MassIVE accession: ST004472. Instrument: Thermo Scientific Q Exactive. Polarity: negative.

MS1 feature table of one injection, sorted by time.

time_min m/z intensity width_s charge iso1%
1.04 276.978 1.4e5 13 - -
1.14 239.060 1.3e5 21 - -
1.14 118.918 1.4e5 40 - -
1.15 300.968 1.9e5 53 - -
1.22 356.171 1.9e5 51 1 20
1.23 146.966 5.4e5 3 - -
1.23 124.984 3.3e5 3 - -
1.23 103.015 1.4e5 2 - -
1.25 169.087 1.5e5 27 - -
1.26 171.102 1.6e5 29 - -
1.26 116.072 8.9e5 16 - -
1.26 105.038 2.0e5 17 - -
1.26 143.071 1.9e5 35 - -
1.26 74.024 1.7e5 6 1 12
1.28 164.071 1.3e5 16 1 14
1.30 157.087 1.6e5 23 - -
1.30 115.040 7.0e5 32 - -
1.31 111.020 2.6e5 22 - -
1.34 74.024 1.6e5 2 - -
1.43 74.024 1.2e5 14 - -
1.44 144.045 7.6e5 66 - -
1.45 221.104 1.2e5 78 - -
1.49 112.955 2.4e5 56 - -
1.53 80.917 1.2e5 58 - -
1.54 95.952 4.6e5 56 - -
1.56 210.931 1.5e5 41 - -
1.66 235.953 3.1e5 48 - -
1.93 273.127 6.6e5 7 2 26
1.94 222.093 1.2e5 7 2 20
1.95 98.949 3.1e5 13 - -
1.95 259.111 3.8e5 6 2 24
1.96 500.102 1.8e5 9 1 29
1.97 321.044 5.5e5 12 1 17
1.97 489.277 3.7e5 15 1 31
1.97 300.939 1.3e5 12 - -
1.97 295.130 2.9e5 7 2 34
1.97 498.930 1.3e5 11 - -
1.97 299.947 1.2e5 11 - -
1.99 305.049 7.3e5 11 1 17
1.99 308.137 4.4e5 8 2 36
1.99 280.117 2.5e5 6 2 22
1.99 220.968 2.1e5 14 - -
1.99 307.111 1.5e5 12 - -
1.99 217.976 5.0e5 14 - -
1.99 288.122 3.4e5 7 2 30
1.99 279.163 2.0e5 10 - -
1.99 287.114 1.4e5 8 2 34
2.00 295.111 3.2e5 9 2 31
2.00 337.205 1.3e5 9 - -
2.00 289.130 4.1e5 7 2 32
2.01 465.304 4.7e5 10 1 29
2.01 218.979 2.0e5 13 - -
2.02 281.125 6.2e5 6 2 28
2.02 309.174 6.0e5 9 1 15
2.02 315.127 3.0e5 6 2 32
2.02 201.023 1.5e5 14 - -
2.03 216.994 1.4e5 5 2 19
2.03 215.997 1.4e5 16 - -
2.03 281.059 6.3e5 7 2 29
2.03 353.200 3.3e5 9 1 18
2.03 250.145 3.1e5 11 - -
2.03 301.130 2.8e5 11 2 28
2.03 481.299 2.5e5 10 1 30
2.03 303.127 2.0e5 11 - -
2.03 267.109 1.9e5 6 2 27
2.03 280.040 1.6e5 6 - -
2.04 309.127 2.8e5 12 - -
2.04 239.997 2.2e5 16 - -
2.06 316.135 4.2e5 9 2 32
2.06 397.226 1.7e5 9 1 21
2.06 327.180 1.6e5 8 - -
2.07 296.119 5.8e5 8 2 35
2.07 308.119 4.7e5 7 - -
2.07 316.117 1.5e5 11 - -
2.07 310.135 1.4e5 10 - -
2.08 483.169 7.3e5 16 1 26
2.08 304.135 1.3e5 7 2 34
2.08 299.630 1.2e5 6 - -
2.09 485.282 5.9e5 10 1 32
2.09 283.110 1.9e5 6 - -
2.09 230.997 1.6e5 13 - -
2.09 315.137 1.6e5 7 - -
2.09 246.075 1.5e5 7 2 29
2.09 323.124 1.5e5 7 2 37
2.09 249.149 1.5e5 8 - -
2.09 535.282 1.3e5 6 1 32
2.09 537.325 1.2e5 8 1 37
2.10 300.637 1.0e6 5 2 30
2.10 653.301 2.5e5 7 1 43
2.10 307.158 2.2e5 6 1 17
2.10 308.621 1.4e5 7 - -
2.11 497.294 1.6e5 9 1 33
2.11 839.486 5.2e5 6 1 52
2.11 841.501 4.8e5 6 1 48
2.11 297.127 3.9e5 18 - -
2.11 321.174 3.0e5 6 1 15
2.11 317.212 1.9e5 6 - -
2.12 291.614 9.1e5 5 2 36
2.13 324.132 2.5e5 8 - -
2.13 247.083 1.8e5 6 2 26
2.13 223.134 5.2e5 7 1 15
2.13 243.992 2.3e5 15 - -
2.13 315.196 2.0e5 6 1 23
2.13 817.501 1.6e5 6 1 46
2.14 285.614 7.3e5 6 2 34
2.14 105.920 1.5e5 16 - -
2.14 297.629 1.3e5 18 - -
2.14 268.997 2.5e5 9 - -
2.14 297.243 1.5e5 6 - -
2.15 280.612 4.0e5 6 2 40
2.15 290.083 2.2e5 6 - -
2.15 257.176 1.9e5 5 - -
2.15 269.212 1.6e5 6 1 19
2.15 224.997 1.3e5 11 - -
2.16 432.221 9.9e5 6 1 28
2.17 239.013 9.8e5 10 - -
2.17 278.606 9.8e5 7 2 30
2.17 303.109 4.3e5 7 - -
2.17 229.958 2.7e5 19 - -
2.17 217.017 2.1e5 9 - -
2.17 281.619 1.2e5 5 - -
2.19 307.627 2.5e5 8 2 33
2.19 551.268 1.5e5 6 1 32
2.19 304.117 1.5e5 15 - -
2.19 303.610 1.4e5 7 - -
2.20 497.167 2.6e5 5 1 25
2.20 293.612 1.7e5 12 2 33
2.20 451.273 1.6e5 5 1 31
2.20 209.118 2.2e5 5 - -
2.20 241.072 2.0e5 5 - -
2.20 255.088 1.2e5 6 2 33
2.23 239.129 2.3e5 8 1 13
2.23 475.180 1.4e5 7 - -
2.24 269.131 1.2e5 7 - -
2.25 513.288 1.7e5 11 - -
2.25 299.259 1.4e5 6 - -
2.26 301.627 2.2e5 8 - -
2.26 221.083 1.6e5 6 2 21
2.28 430.332 4.3e5 5 1 29
2.28 271.228 2.2e5 5 - -
2.28 428.317 1.2e5 4 - -
2.28 181.087 2.6e5 7 - -
2.29 308.635 3.2e5 7 - -
2.29 516.307 3.1e5 6 1 18
2.29 473.164 2.2e5 9 1 26
2.29 440.317 1.8e5 5 1 35
2.29 296.606 8.0e5 9 2 37
2.29 402.301 2.9e5 6 1 30
2.29 426.301 2.6e5 4 1 30
2.29 171.012 1.6e5 5 - -
2.31 416.317 2.7e5 4 - -
2.31 277.145 2.7e5 7 1 16
2.31 232.024 1.6e5 3 - -
2.31 515.304 1.1e6 6 - -
2.31 94.980 1.0e6 15 - -
2.31 382.332 3.1e5 4 - -
2.31 394.332 2.4e5 5 - -
2.31 348.141 2.3e5 4 - -
2.31 793.502 1.4e5 5 1 47
2.31 525.252 1.2e5 5 - -
2.32 423.220 4.2e5 4 1 27
2.32 339.217 2.7e5 4 1 20
2.32 300.619 2.6e5 12 - -
2.32 255.212 2.4e5 4 - -
2.32 312.133 2.0e5 4 - -
2.32 309.136 1.5e5 7 - -
2.32 247.011 1.2e5 5 - -
2.32 360.200 5.2e5 5 1 32
2.32 325.217 4.4e5 7 1 24
2.32 392.317 3.7e5 4 1 27
2.32 465.267 2.3e5 4 1 33
2.32 351.326 2.2e5 4 - -
2.32 367.358 1.6e5 3 - -
2.32 650.278 1.2e5 8 - -
2.33 368.316 4.3e5 5 - -
2.33 137.024 2.0e5 6 - -
2.33 359.296 1.7e5 3 - -
2.33 363.327 7.4e5 5 1 30
2.33 303.068 7.3e5 2 - -
2.33 169.087 3.0e5 5 - -
2.33 285.596 2.0e5 4 - -
2.34 333.280 6.2e5 6 1 26
2.34 339.327 3.2e5 4 - -
2.34 328.043 2.8e5 4 - -
2.34 134.894 2.3e5 8 - -
2.34 150.056 1.7e5 4 - -
2.34 350.175 1.6e5 2 - -
2.34 167.071 1.2e5 3 - -
2.34 303.406 1.1e6 3 - -
2.34 250.019 7.4e5 9 1 13
2.34 269.139 5.9e5 7 - -
2.34 305.124 4.0e5 8 - -
2.34 263.130 3.2e5 6 - -
2.34 353.343 1.4e5 4 - -
2.34 222.113 1.3e5 4 - -
2.34 785.496 1.2e5 3 - -
2.35 337.310 9.9e5 5 - -
2.35 657.487 8.4e5 3 1 44
2.35 357.279 8.3e5 5 1 27
2.35 328.423 2.4e5 2 - -
